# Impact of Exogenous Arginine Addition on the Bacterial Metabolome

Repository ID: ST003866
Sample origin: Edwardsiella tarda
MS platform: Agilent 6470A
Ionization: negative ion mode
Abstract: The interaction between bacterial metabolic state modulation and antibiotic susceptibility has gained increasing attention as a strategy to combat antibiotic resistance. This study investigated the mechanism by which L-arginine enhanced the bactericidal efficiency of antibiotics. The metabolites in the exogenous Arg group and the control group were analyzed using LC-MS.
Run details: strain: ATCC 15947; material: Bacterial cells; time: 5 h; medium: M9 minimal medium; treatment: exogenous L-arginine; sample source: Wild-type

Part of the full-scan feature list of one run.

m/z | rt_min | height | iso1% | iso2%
271.021 | 5.66 | 2.0e6 | - | -
158.081 | 5.66 | 1.6e6 | - | -
181.050 | 5.66 | 1.6e6 | - | -
234.983 | 5.66 | 1.6e6 | - | -
431.193 | 5.66 | 1.3e6 | - | -
195.007 | 5.66 | 1.2e6 | - | -
313.030 | 5.66 | 1.2e6 | - | -
380.148 | 5.66 | 1.1e6 | - | -
207.008 | 5.66 | 1.1e6 | - | -
631.220 | 5.66 | 9.9e5 | - | -
374.208 | 5.66 | 8.4e5 | - | -
484.257 | 5.66 | 7.8e5 | - | -
583.297 | 5.66 | 7.7e5 | - | -
544.299 | 5.66 | 7.4e5 | - | -
491.250 | 5.66 | 7.4e5 | - | -
120.989 | 5.66 | 7.1e5 | - | -
136.039 | 5.66 | 6.8e5 | - | -
470.298 | 5.66 | 6.6e5 | - | -
925.466 | 5.66 | 6.4e5 | - | -
268.083 | 5.66 | 6.3e5 | - | -
348.192 | 5.66 | 4.6e5 | - | -
174.997 | 5.67 | 2.3e6 | - | -
459.246 | 5.67 | 1.8e6 | - | -
264.088 | 5.67 | 1.2e6 | - | -
334.177 | 5.67 | 1.2e6 | - | -
240.085 | 5.67 | 9.7e5 | - | -
871.459 | 5.67 | 8.8e5 | - | -
154.062 | 5.67 | 8.7e5 | - | -
130.086 | 5.67 | 8.1e5 | - | -
413.277 | 5.67 | 8.1e5 | - | -
449.204 | 5.67 | 8.0e5 | - | -
463.220 | 5.67 | 8.0e5 | - | -
522.235 | 5.67 | 8.0e5 | - | -
118.029 | 5.67 | 7.8e5 | - | -
508.314 | 5.67 | 6.7e5 | - | -
568.356 | 5.67 | 6.6e5 | - | -
199.061 | 5.67 | 6.3e5 | - | -
173.022 | 5.67 | 6.0e5 | - | -
249.038 | 5.67 | 5.4e5 | - | -
331.021 | 5.68 | 2.4e6 | - | -
662.316 | 5.68 | 1.5e6 | - | -
239.014 | 5.68 | 1.5e6 | - | -
719.290 | 5.68 | 1.5e6 | 33 | -
445.245 | 5.68 | 1.1e6 | - | -
804.369 | 5.68 | 9.9e5 | 87 | -
376.224 | 5.68 | 8.2e5 | - | -
541.335 | 5.68 | 6.5e5 | - | -
375.131 | 5.69 | 1.6e6 | - | -
243.088 | 5.69 | 1.4e6 | - | -
421.136 | 5.69 | 7.6e5 | - | -
199.097 | 5.69 | 7.3e5 | - | -
187.038 | 5.69 | 7.0e5 | - | -
502.267 | 5.69 | 6.7e5 | - | -
257.005 | 5.70 | 3.2e6 | - | -
695.332 | 5.70 | 1.7e6 | 54 | -
796.372 | 5.70 | 1.7e6 | 67 | -
692.305 | 5.70 | 1.3e6 | - | -
475.255 | 5.70 | 1.2e6 | - | -
615.336 | 5.70 | 1.1e6 | - | -
219.008 | 5.70 | 9.1e5 | - | -
694.317 | 5.70 | 8.9e5 | - | -
843.428 | 5.70 | 8.4e5 | - | -
1084.062 | 5.70 | 8.3e5 | 95 | -
548.272 | 5.70 | 7.5e5 | - | -
383.034 | 5.70 | 7.3e5 | - | -
155.011 | 5.70 | 7.0e5 | - | -
648.284 | 5.70 | 6.5e5 | - | -
229.108 | 5.70 | 6.3e5 | - | -
340.187 | 5.71 | 2.7e6 | - | -
439.292 | 5.71 | 2.6e6 | - | -
231.123 | 5.71 | 1.2e6 | - | -
569.367 | 5.71 | 1.1e6 | - | -
414.165 | 5.71 | 8.7e5 | - | -
263.051 | 5.71 | 8.7e5 | - | -
528.283 | 5.71 | 8.5e5 | - | -
204.066 | 5.71 | 8.2e5 | - | -
590.320 | 5.71 | 7.2e5 | - | -
540.340 | 5.71 | 7.0e5 | - | -
187.060 | 5.71 | 7.0e5 | - | -
510.329 | 5.71 | 6.9e5 | - | -
221.023 | 5.71 | 6.6e5 | - | -
245.049 | 5.71 | 5.9e5 | - | -
277.030 | 5.71 | 5.1e5 | - | -
255.026 | 5.72 | 3.1e6 | - | -
235.061 | 5.72 | 2.6e6 | - | -
159.044 | 5.72 | 1.1e6 | - | -
206.082 | 5.72 | 1.1e6 | - | -
333.056 | 5.72 | 9.8e5 | - | -
172.039 | 5.72 | 9.2e5 | - | -
356.255 | 5.72 | 7.9e5 | - | -
303.048 | 5.72 | 7.2e5 | - | -
111.080 | 5.72 | 6.1e5 | - | -
116.904 | 5.72 | 5.7e5 | - | -
401.043 | 5.72 | 5.1e5 | - | -
175.018 | 5.72 | 5.0e5 | - | -
112.962 | 5.72 | 4.4e5 | - | -
367.066 | 5.73 | 1.8e6 | - | -
436.971 | 5.73 | 1.8e6 | - | -
457.266 | 5.73 | 1.7e6 | - | -
542.319 | 5.73 | 1.1e6 | - | -
236.979 | 5.74 | 2.7e6 | - | -
1076.063 | 5.74 | 1.9e6 | 104 | -
345.119 | 5.74 | 1.7e6 | - | -
441.308 | 5.74 | 1.6e6 | - | -
601.299 | 5.74 | 1.1e6 | - | -
267.046 | 5.74 | 8.7e5 | - | -
225.074 | 5.74 | 8.1e5 | - | -
645.304 | 5.74 | 7.1e5 | - | -
147.044 | 5.75 | 3.3e6 | - | -
471.282 | 5.75 | 2.8e6 | 22 | 23
866.360 | 5.75 | 1.2e6 | - | -
496.937 | 5.75 | 1.0e6 | - | -
641.316 | 5.75 | 8.8e5 | - | -
166.014 | 5.75 | 8.4e5 | - | -
309.978 | 5.75 | 7.8e5 | - | -
767.432 | 5.75 | 7.5e5 | - | -
261.851 | 5.75 | 5.7e5 | - | -
541.170 | 5.75 | 5.6e5 | - | -
169.007 | 5.76 | 1.8e6 | - | -
357.084 | 5.76 | 1.6e6 | - | -
255.052 | 5.76 | 1.6e6 | - | -
261.134 | 5.76 | 1.5e6 | - | -
1019.868 | 5.76 | 1.5e6 | 98 | -
696.395 | 5.76 | 1.4e6 | - | -
301.030 | 5.76 | 1.4e6 | - | -
284.981 | 5.76 | 1.4e6 | - | -
217.107 | 5.76 | 1.0e6 | - | -
253.030 | 5.76 | 7.1e5 | - | -
493.264 | 5.76 | 6.4e5 | - | -
274.020 | 5.76 | 5.8e5 | - | -
245.150 | 5.76 | 5.2e5 | - | -
154.991 | 5.78 | 3.2e6 | - | -
202.109 | 5.78 | 2.5e6 | - | -
232.097 | 5.78 | 2.0e6 | - | -
363.027 | 5.78 | 1.9e6 | - | -
228.993 | 5.78 | 1.9e6 | - | -
341.023 | 5.78 | 1.6e6 | - | -
159.065 | 5.78 | 1.4e6 | - | -
198.982 | 5.78 | 1.2e6 | - | -
205.029 | 5.78 | 1.2e6 | - | -
159.102 | 5.78 | 1.1e6 | - | -
327.988 | 5.78 | 1.0e6 | - | -
215.013 | 5.78 | 1.0e6 | - | -
246.983 | 5.78 | 9.5e5 | - | -
538.361 | 5.78 | 7.4e5 | - | -
485.298 | 5.78 | 6.7e5 | - | -
200.128 | 5.79 | 2.8e6 | - | -
164.034 | 5.79 | 1.4e6 | - | -
201.076 | 5.79 | 1.4e6 | - | -
115.075 | 5.79 | 1.3e6 | - | -
359.124 | 5.79 | 1.1e6 | - | -
345.037 | 5.79 | 9.9e5 | - | -
189.076 | 5.79 | 7.8e5 | - | -
393.038 | 5.79 | 4.7e5 | - | -
519.620 | 5.80 | 1.8e6 | - | -
684.337 | 5.80 | 8.8e5 | - | -
1038.248 | 5.80 | 5.6e5 | - | -
421.032 | 5.80 | 5.0e5 | - | -
453.308 | 5.81 | 2.2e6 | - | -
482.975 | 5.81 | 8.4e5 | - | -
124.015 | 5.81 | 6.5e5 | - | -
437.970 | 5.81 | 6.1e5 | - | -
225.007 | 5.82 | 3.0e6 | - | -
190.992 | 5.82 | 2.1e6 | - | -
191.013 | 5.82 | 1.7e6 | - | -
227.092 | 5.82 | 1.5e6 | - | -
128.996 | 5.82 | 1.4e6 | - | -
103.919 | 5.82 | 1.0e6 | - | -
151.075 | 5.82 | 9.1e5 | - | -
146.937 | 5.82 | 9.0e5 | - | -
137.001 | 5.82 | 8.9e5 | - | -
154.013 | 5.82 | 8.8e5 | - | -
365.888 | 5.82 | 7.8e5 | - | -
181.050 | 5.82 | 7.4e5 | - | -
219.044 | 5.82 | 7.3e5 | - | -
185.081 | 5.82 | 7.0e5 | - | -
303.913 | 5.82 | 6.6e5 | - | -
195.024 | 5.82 | 5.3e5 | - | -
193.951 | 5.83 | 1.2e6 | - | -
289.934 | 5.83 | 1.1e6 | - | -
135.005 | 5.83 | 1.0e6 | - | -
302.984 | 5.83 | 9.7e5 | - | -
137.023 | 5.83 | 5.7e5 | - | -
239.053 | 5.84 | 2.7e6 | - | -
261.036 | 5.84 | 2.6e6 | - | -
173.925 | 5.84 | 1.6e6 | - | -
329.022 | 5.84 | 1.5e6 | - | -
219.951 | 5.84 | 1.2e6 | - | -
641.388 | 5.84 | 1.0e6 | - | -
592.334 | 5.84 | 9.2e5 | - | -
231.123 | 5.84 | 8.7e5 | - | -
298.069 | 5.84 | 8.6e5 | - | -
132.867 | 5.84 | 7.4e5 | - | -
452.922 | 5.84 | 6.7e5 | - | -
113.007 | 5.84 | 6.4e5 | - | -
194.923 | 5.84 | 6.1e5 | - | -
519.282 | 5.84 | 5.3e5 | - | -
177.055 | 5.85 | 2.9e6 | - | -
197.002 | 5.85 | 2.4e6 | - | -
192.928 | 5.85 | 1.5e6 | - | -
